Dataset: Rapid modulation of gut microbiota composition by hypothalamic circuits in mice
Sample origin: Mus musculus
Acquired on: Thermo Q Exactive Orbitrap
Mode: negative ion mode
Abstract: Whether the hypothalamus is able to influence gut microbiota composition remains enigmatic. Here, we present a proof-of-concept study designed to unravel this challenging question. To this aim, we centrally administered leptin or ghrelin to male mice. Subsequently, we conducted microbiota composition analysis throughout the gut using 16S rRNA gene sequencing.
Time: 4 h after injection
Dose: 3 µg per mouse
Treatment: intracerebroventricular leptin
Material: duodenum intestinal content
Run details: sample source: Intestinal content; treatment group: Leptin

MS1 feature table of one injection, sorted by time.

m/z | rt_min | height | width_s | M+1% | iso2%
163.0623 | 4.73 | 6.1e5 | 17 | - | -
119.0362 | 4.73 | 5.4e5 | 52 | - | -
125.9301 | 4.73 | 3.6e5 | 88 | - | -
83.0255 | 4.73 | 3.0e5 | 59 | - | -
197.0435 | 4.73 | 2.8e5 | 17 | - | -
71.0139 | 4.73 | 2.7e5 | 27 | - | -
186.0416 | 4.73 | 2.4e5 | 29 | - | -
170.0248 | 4.73 | 1.8e5 | 17 | - | -
240.0645 | 4.73 | 1.2e5 | 26 | - | -
204.0885 | 4.73 | 1.1e5 | 17 | - | -
135.0454 | 4.73 | 9.2e4 | 20 | - | -
159.0674 | 4.73 | 8.5e4 | 66 | - | -
171.0673 | 4.73 | 7.7e4 | 56 | - | -
112.9823 | 4.73 | 6.0e4 | 30 | - | -
132.0316 | 4.73 | 5.9e4 | 23 | - | -
385.2091 | 4.73 | 5.8e4 | 23 | - | -
152.9970 | 4.73 | 5.4e4 | 82 | - | -
430.1943 | 4.73 | 4.6e4 | 20 | - | -
487.2373 | 4.73 | 4.3e4 | 19 | - | -
201.0354 | 4.73 | 4.1e4 | 20 | - | -
227.0677 | 4.73 | 4.0e4 | 13 | - | -
183.0501 | 4.73 | 3.4e4 | 26 | - | -
666.1633 | 4.73 | 3.1e4 | 85 | - | -
250.0680 | 4.79 | 5.5e5 | 17 | - | -
308.0734 | 4.79 | 3.7e5 | 17 | - | -
245.0779 | 4.79 | 2.9e5 | 13 | - | -
134.8959 | 4.79 | 1.6e5 | 20 | - | -
199.0384 | 4.79 | 1.3e5 | 23 | - | -
265.0824 | 4.79 | 1.2e5 | 17 | - | -
167.0360 | 4.79 | 7.9e4 | 20 | - | -
112.9914 | 4.79 | 7.7e4 | 23 | - | -
581.2969 | 4.79 | 7.6e4 | 17 | - | -
226.0574 | 4.79 | 7.4e4 | 17 | - | -
157.8731 | 4.79 | 5.9e4 | 17 | - | -
136.8928 | 4.79 | 5.3e4 | 20 | - | -
145.0154 | 4.79 | 4.5e4 | 17 | - | -
564.2129 | 4.79 | 3.9e4 | 29 | - | -
205.0359 | 4.79 | 3.9e4 | 20 | - | -
187.0622 | 4.79 | 3.8e4 | 33 | - | -
164.9873 | 4.79 | 3.7e4 | 17 | - | -
127.0525 | 4.79 | 3.5e4 | 39 | - | -
527.2677 | 4.79 | 3.5e4 | 23 | - | -
173.0829 | 4.79 | 3.5e4 | 56 | - | -
332.1467 | 4.79 | 3.3e4 | 13 | - | -
188.9504 | 4.79 | 3.0e4 | 13 | - | -
157.0153 | 4.79 | 2.9e4 | 17 | - | -
134.8662 | 4.84 | 6.3e5 | 23 | - | -
570.3106 | 4.84 | 4.2e5 | 23 | 31 | -
236.0602 | 4.84 | 2.6e5 | 17 | - | -
283.0515 | 4.84 | 2.4e5 | 17 | - | -
223.0498 | 4.84 | 2.1e5 | 17 | - | -
157.0284 | 4.84 | 1.9e5 | 17 | - | -
99.0096 | 4.84 | 1.6e5 | 33 | - | -
702.3661 | 4.84 | 1.1e5 | 17 | - | -
142.9997 | 4.84 | 9.3e4 | 43 | - | -
241.0125 | 4.84 | 9.0e4 | 20 | - | -
155.8753 | 4.84 | 9.0e4 | 20 | - | -
72.9932 | 4.84 | 7.7e4 | 33 | - | -
233.0668 | 4.84 | 7.5e4 | 30 | - | -
417.1994 | 4.84 | 7.5e4 | 20 | - | -
286.0412 | 4.84 | 7.5e4 | 23 | - | -
153.0205 | 4.84 | 7.2e4 | 13 | - | -
69.0094 | 4.84 | 7.1e4 | 49 | - | -
126.0209 | 4.84 | 6.9e4 | 62 | - | -
182.9750 | 4.84 | 6.5e4 | 78 | - | -
182.9219 | 4.84 | 6.4e4 | 23 | - | -
191.0204 | 4.84 | 6.3e4 | 39 | - | -
138.9719 | 4.84 | 6.2e4 | 65 | - | -
88.0045 | 4.84 | 5.3e4 | 62 | - | -
116.9299 | 4.84 | 4.8e4 | 49 | - | -
203.0565 | 4.84 | 4.7e4 | 23 | - | -
198.0415 | 4.84 | 4.6e4 | 17 | - | -
158.0106 | 4.84 | 4.5e4 | 20 | - | -
274.0234 | 4.84 | 4.5e4 | 49 | - | -
155.0474 | 4.84 | 4.2e4 | 39 | - | -
232.9318 | 4.84 | 3.8e4 | 33 | - | -
179.0029 | 4.84 | 3.6e4 | 33 | - | -
243.0092 | 4.84 | 3.6e4 | 27 | - | -
91.0231 | 4.84 | 2.4e4 | 29 | - | -
162.8402 | 4.90 | 3.6e5 | 13 | - | -
160.8431 | 4.90 | 3.4e5 | 17 | - | -
133.0155 | 4.90 | 3.2e5 | 30 | - | -
161.0465 | 4.90 | 2.5e5 | 33 | - | -
211.0290 | 4.90 | 2.4e5 | 46 | - | -
556.3323 | 4.90 | 1.6e5 | 23 | 40 | -
189.0414 | 4.90 | 1.5e5 | 23 | - | -
237.0255 | 4.90 | 1.4e5 | 59 | - | -
259.0222 | 4.90 | 1.4e5 | 20 | - | -
256.0593 | 4.90 | 1.2e5 | 13 | - | -
245.1143 | 4.90 | 1.2e5 | 13 | - | -
255.0097 | 4.90 | 1.2e5 | 49 | - | -
238.0206 | 4.90 | 1.1e5 | 23 | - | -
207.0515 | 4.90 | 1.1e5 | 33 | - | -
185.0138 | 4.90 | 1.1e5 | 20 | - | -
164.8371 | 4.90 | 1.1e5 | 13 | - | -
530.2786 | 4.90 | 1.1e5 | 23 | - | -
156.0062 | 4.90 | 8.9e4 | 46 | - | -
212.9994 | 4.90 | 8.8e4 | 20 | - | -
465.2986 | 4.90 | 8.8e4 | 13 | - | -
305.0124 | 4.90 | 8.7e4 | 27 | - | -
